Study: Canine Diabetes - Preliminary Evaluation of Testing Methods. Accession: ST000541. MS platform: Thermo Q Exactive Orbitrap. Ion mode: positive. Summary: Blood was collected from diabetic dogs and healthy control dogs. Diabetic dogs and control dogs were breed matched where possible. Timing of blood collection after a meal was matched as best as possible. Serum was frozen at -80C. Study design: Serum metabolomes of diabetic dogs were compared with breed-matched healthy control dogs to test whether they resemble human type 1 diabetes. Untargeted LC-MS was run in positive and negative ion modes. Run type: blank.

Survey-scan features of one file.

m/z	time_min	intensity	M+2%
102.0658	15.49	9.8e4	-
442.4066	15.51	1.6e5	-
70.9910	15.54	1.7e5	-
92.0057	15.54	9.8e4	-
89.0081	15.56	4.3e5	-
131.5719	15.56	7.7e4	-
354.9310	15.56	7.1e4	-
74.0600	15.57	2.6e5	-
81.5204	15.57	3.5e5	-
92.5031	15.58	2.8e5	-
311.2934	15.58	1.1e5	-
91.0084	15.60	3.5e5	-
81.5203	15.60	2.7e5	-
111.1421	15.60	1.0e5	-
110.8968	15.60	8.4e4	-
92.0063	15.62	1.0e5	-
112.0501	15.62	1.1e5	-
89.0081	15.62	4.4e5	-
102.0658	15.63	1.3e5	-
81.0447	15.64	1.5e5	-
81.5204	15.65	3.0e5	-
89.0081	15.66	4.5e5	-
519.1378	15.66	6.2e5	-
297.0815	15.66	7.1e4	-
83.0812	15.66	6.6e4	-
561.1285	15.67	3.6e5	16
537.1472	15.67	2.8e5	36
223.0623	15.67	2.6e5	-
190.0709	15.67	2.1e5	-
149.0447	15.67	9.1e4	-
445.1191	15.67	9.0e4	21
560.1308	15.67	5.1e5	-
521.1368	15.67	2.2e5	17
84.0575	15.67	1.3e5	-
92.0063	15.67	1.1e5	-
582.2060	15.67	7.7e4	-
520.1386	15.67	3.1e5	-
99.0137	15.67	1.0e5	-
110.8968	15.69	8.0e4	-
284.9100	15.69	2.9e5	-
90.0083	15.70	8.2e4	-
111.1423	15.70	8.0e4	-
131.4917	15.70	7.5e4	-
776.2296	15.70	8.2e4	-
91.0084	15.71	3.8e5	-
120.0554	15.71	9.9e4	-
89.0081	15.72	4.3e5	-
389.2675	15.72	1.7e5	-
70.9910	15.72	1.6e5	-
109.0225	15.73	5.7e5	-
81.5204	15.74	3.1e5	-
235.2049	15.74	1.2e5	-
429.2599	15.74	8.7e4	-
92.0062	15.74	1.2e5	-
139.5389	15.74	7.7e4	-
70.9910	15.75	1.7e5	-
112.0503	15.75	1.3e5	-
134.0708	15.76	9.5e4	-
108.0557	15.76	8.5e4	-
113.5182	15.76	3.9e5	-
219.1739	15.76	6.8e4	-
270.2783	15.77	3.2e5	-
101.0115	15.77	9.3e4	-
89.0081	15.77	4.3e5	-
113.0704	15.78	8.1e4	-
92.0063	15.78	1.2e5	-
369.1832	15.78	1.0e5	-
371.3573	15.78	8.2e4	-
367.1881	15.79	2.1e5	-
93.5030	15.79	9.0e4	-
78.9987	15.79	8.5e4	-
331.2833	15.79	6.6e4	-
127.1115	15.80	4.2e5	-
109.1014	15.80	9.5e4	-
70.9909	15.80	1.9e5	-
98.9608	15.80	7.2e4	-
427.2445	15.80	5.1e5	-
110.9893	15.80	3.2e5	-
111.9866	15.80	1.2e5	-
131.4942	15.80	8.7e4	-
422.2891	15.81	4.4e5	-
405.2625	15.81	2.6e5	-
272.1213	15.81	6.9e4	-
89.0081	15.81	3.9e5	-
83.0405	15.81	7.2e4	-
91.0055	15.83	1.4e5	-
102.0658	15.84	1.2e5	-
70.9910	15.85	1.8e5	-
131.5717	15.85	8.6e4	-
92.5032	15.86	3.0e5	-
628.1923	15.86	7.0e4	-
134.0708	15.87	1.0e5	-
112.0482	15.88	1.4e5	-
74.0964	15.89	2.4e5	-
256.2992	15.89	1.4e5	-
70.9910	15.89	1.7e5	-
91.0084	15.89	3.7e5	-
185.1164	15.90	6.9e4	-
129.5244	15.91	6.7e4	-
110.8970	15.92	8.7e4	-
